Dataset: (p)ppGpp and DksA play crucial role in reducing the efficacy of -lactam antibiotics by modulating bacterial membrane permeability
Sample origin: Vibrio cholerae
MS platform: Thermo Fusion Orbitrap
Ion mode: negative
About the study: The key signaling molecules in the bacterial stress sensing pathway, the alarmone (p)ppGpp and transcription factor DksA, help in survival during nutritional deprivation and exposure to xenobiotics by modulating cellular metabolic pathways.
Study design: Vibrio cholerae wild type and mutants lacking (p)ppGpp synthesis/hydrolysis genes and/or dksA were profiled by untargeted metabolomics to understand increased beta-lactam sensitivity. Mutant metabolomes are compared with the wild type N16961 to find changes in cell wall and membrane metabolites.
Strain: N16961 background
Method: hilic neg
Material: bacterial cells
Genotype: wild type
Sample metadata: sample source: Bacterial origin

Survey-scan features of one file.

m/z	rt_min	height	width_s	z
300.7491	4.04	6.8e3	101	-
692.6336	4.04	6.6e3	27	-
352.7548	4.04	6.3e3	44	-
364.7731	4.04	6.1e3	39	-
178.0437	4.04	6.0e3	35	-
80.9166	4.04	5.3e3	18	-
318.9759	4.07	4.6e4	35	-
392.9085	4.07	2.0e4	34	-
102.9567	4.07	2.0e4	64	-
320.9731	4.07	2.0e4	34	-
162.9398	4.07	1.6e4	53	-
554.4948	4.07	1.5e4	58	-
115.9205	4.07	1.3e4	92	-
345.9949	4.07	9.6e3	27	-
452.8645	4.07	6.8e3	16	-
450.8671	4.07	6.2e3	28	-
581.5141	4.07	5.9e3	43	-
302.7462	4.07	5.9e3	44	-
194.9058	4.07	5.5e3	48	-
972.1352	4.07	5.3e3	11	-
93.0092	4.07	5.1e3	25	-
200.1737	4.07	5.0e3	46	-
255.8222	4.10	5.3e4	60	-
135.9208	4.10	5.2e4	58	-
112.8959	4.10	3.0e4	110	-
139.0229	4.10	2.8e4	225	-
556.4921	4.10	1.9e4	58	-
146.9658	4.10	1.8e4	48	-
266.7961	4.10	1.3e4	55	-
162.8422	4.10	1.0e4	21	-
149.0454	4.10	8.7e3	12	-
374.8020	4.10	7.9e3	57	-
173.0042	4.10	7.0e3	43	-
376.9346	4.10	6.4e3	27	-
151.0399	4.10	5.7e3	76	-
435.6460	4.10	5.3e3	35	-
137.9178	4.13	1.5e4	60	-
268.7932	4.13	1.2e4	60	-
290.8405	4.13	1.1e4	64	-
144.0453	4.13	1.0e4	124	-
342.7259	4.13	9.5e3	51	-
560.4867	4.13	9.4e3	53	-
343.0204	4.13	9.4e3	34	-
329.1528	4.13	9.2e3	89	-
329.0047	4.13	7.8e3	34	-
310.8982	4.13	7.5e3	92	-
136.9967	4.13	6.6e3	119	-
93.0344	4.13	6.4e3	69	-
324.9138	4.13	5.9e3	27	-
618.7009	4.13	5.4e3	25	-
630.4247	4.16	1.5e4	53	-
988.1088	4.16	9.5e3	46	-
177.0920	4.16	9.5e3	140	-
612.4537	4.16	9.0e3	46	-
283.7863	4.16	8.3e3	53	-
540.7739	4.16	7.5e3	32	-
583.5113	4.16	7.5e3	39	-
616.7038	4.16	7.2e3	30	-
340.7287	4.16	7.0e3	34	-
207.1390	4.16	5.6e3	9	-
269.0548	4.16	5.5e3	28	-
201.9970	4.16	5.2e3	25	-
204.0045	4.19	3.5e4	9	-
231.0236	4.19	2.6e4	9	-
110.8999	4.19	1.9e4	71	-
221.9756	4.19	1.9e4	11	-
230.0072	4.19	1.0e4	7	-
114.9339	4.19	7.7e3	108	-
74.0245	4.22	4.8e4	11	-
245.9713	4.22	2.6e4	9	-
246.9975	4.22	2.6e4	11	-
104.0351	4.22	1.4e4	9	-
369.8410	4.22	1.3e4	7	-
293.9112	4.22	1.2e4	7	-
367.8438	4.22	1.0e4	7	-
294.1793	4.22	1.0e4	112	-
206.0015	4.22	9.8e3	9	-
295.9084	4.22	9.6e3	7	-
443.7738	4.22	9.0e3	7	-
108.0215	4.22	7.6e3	76	-
244.0231	4.22	6.5e3	7	-
125.0355	4.22	6.0e3	112	-
267.2332	4.22	5.0e3	34	-
242.0784	4.25	3.7e4	37	-
118.9181	4.25	3.0e4	126	-
359.1252	4.25	9.4e3	7	-
104.9537	4.25	8.3e3	94	-
507.5813	4.25	8.2e3	57	-
302.8669	4.25	6.3e3	51	-
780.2874	4.25	6.3e3	37	-
598.4774	4.25	6.3e3	34	-
225.1861	4.25	6.3e3	73	-
396.9027	4.25	6.0e3	30	-
151.0611	4.28	1.3e4	37	-
248.9734	4.28	9.6e3	135	-
984.1144	4.28	5.6e3	25	-
416.8475	4.28	5.1e3	87	-
278.0551	4.31	1.9e4	35	-
285.7834	4.31	8.6e3	62	-
544.5128	4.31	8.2e3	46	-
394.6501	4.31	7.6e3	67	-
219.8455	4.31	6.9e3	60	-
160.9354	4.31	5.9e3	43	-
766.3109	4.31	5.3e3	53	-
453.2284	4.31	5.0e3	51	-
260.7615	4.34	3.2e4	66	-
262.7590	4.34	1.2e4	60	-
986.1114	4.34	8.5e3	50	-
122.0327	4.34	8.4e3	165	-
674.4071	4.34	7.2e3	48	-
282.8089	4.34	7.2e3	60	-
618.4455	4.34	7.0e3	48	-
324.9138	4.34	6.6e3	25	-
388.6583	4.34	6.5e3	44	-
992.1029	4.34	6.0e3	34	-
974.1324	4.34	5.8e3	27	-
782.2851	4.34	5.8e3	14	-
124.0402	4.34	4.9e3	18	-
482.5595	4.36	2.8e4	58	-
242.7903	4.36	1.8e4	64	-
464.5877	4.36	1.4e4	55	-
468.5826	4.36	1.3e4	53	-
486.5540	4.36	1.0e4	44	-
634.4193	4.36	9.7e3	51	-
338.0188	4.36	9.6e3	44	-
140.9860	4.36	9.3e3	161	-
509.5786	4.36	8.7e3	51	-
187.0378	4.36	7.9e3	30	-
361.7134	4.36	7.5e3	60	-
412.6218	4.36	6.2e3	11	-
470.5801	4.36	6.0e3	27	-
972.1347	4.36	5.9e3	16	-
342.9999	4.36	5.4e3	25	-
748.3402	4.36	5.1e3	14	-
334.6942	4.39	5.2e4	99	-
256.7672	4.39	4.8e4	101	-
182.8345	4.39	3.3e4	66	-
184.8314	4.39	3.0e4	64	-
406.6296	4.39	2.5e4	60	-
259.8163	4.39	1.9e4	60	-
558.4893	4.39	1.6e4	53	-
690.3807	4.39	1.5e4	55	-
410.6242	4.39	1.5e4	58	-
542.5153	4.39	1.4e4	53	-
392.6527	4.39	1.4e4	55	-
244.7875	4.39	1.1e4	66	-
692.3780	4.39	1.1e4	50	-
130.9573	4.39	1.1e4	130	-
628.4277	4.39	8.8e3	50	-
168.8575	4.39	7.7e3	112	-
970.1371	4.39	6.9e3	32	-
376.7994	4.39	6.3e3	39	-
390.0825	4.39	6.3e3	34	-
85.0041	4.39	6.2e3	80	-
672.4102	4.39	6.2e3	46	-
694.3753	4.39	5.4e3	44	-
298.7519	4.39	5.4e3	32	-
484.5568	4.42	2.1e4	44	-
109.0406	4.42	1.6e4	119	-
540.5179	4.42	1.5e4	58	-
704.3575	4.42	1.3e4	55	-
359.7160	4.42	1.2e4	60	-
165.0225	4.42	8.4e3	62	-
702.3603	4.42	8.3e3	53	-
170.0238	4.42	6.2e3	39	-
118.9693	4.42	5.5e3	50	-
552.4977	4.42	5.4e3	34	-
676.4043	4.42	5.3e3	14	-
408.6269	4.45	2.5e4	60	-
243.0624	4.45	2.2e4	37	-
688.3834	4.45	1.5e4	50	-
240.7933	4.45	1.3e4	64	-
326.1103	4.45	8.2e3	58	-
118.0409	4.45	6.2e3	190	-
762.3165	4.45	6.1e3	32	-
314.7311	4.45	5.9e3	46	-
372.9885	4.45	5.6e3	43	-
254.9681	4.45	5.5e3	83	-
343.7421	4.45	5.1e3	46	-
324.0941	4.45	5.0e3	9	-
330.6998	4.48	3.8e4	101	-
480.5622	4.48	2.6e4	60	-
132.0301	4.48	2.2e4	9	-
614.4507	4.48	1.4e4	43	-
708.3520	4.48	1.0e4	58	-
686.3865	4.48	9.1e3	55	-
764.3134	4.48	8.0e3	46	-
778.2902	4.48	5.8e3	35	-
188.9717	4.48	5.3e3	28	-
242.2208	4.48	5.1e3	21	-
221.8425	4.48	5.1e3	16	-
349.1254	4.51	2.6e4	11	-
201.9679	4.51	2.3e4	9	-
466.5852	4.51	1.7e4	50	-
173.0818	4.51	1.3e4	16	-
706.3546	4.51	1.3e4	58	-
185.9939	4.51	1.3e4	7	-
347.0766	4.51	1.0e4	41	-
325.1155	4.51	7.1e3	16	-
511.5758	4.51	4.9e3	12	-
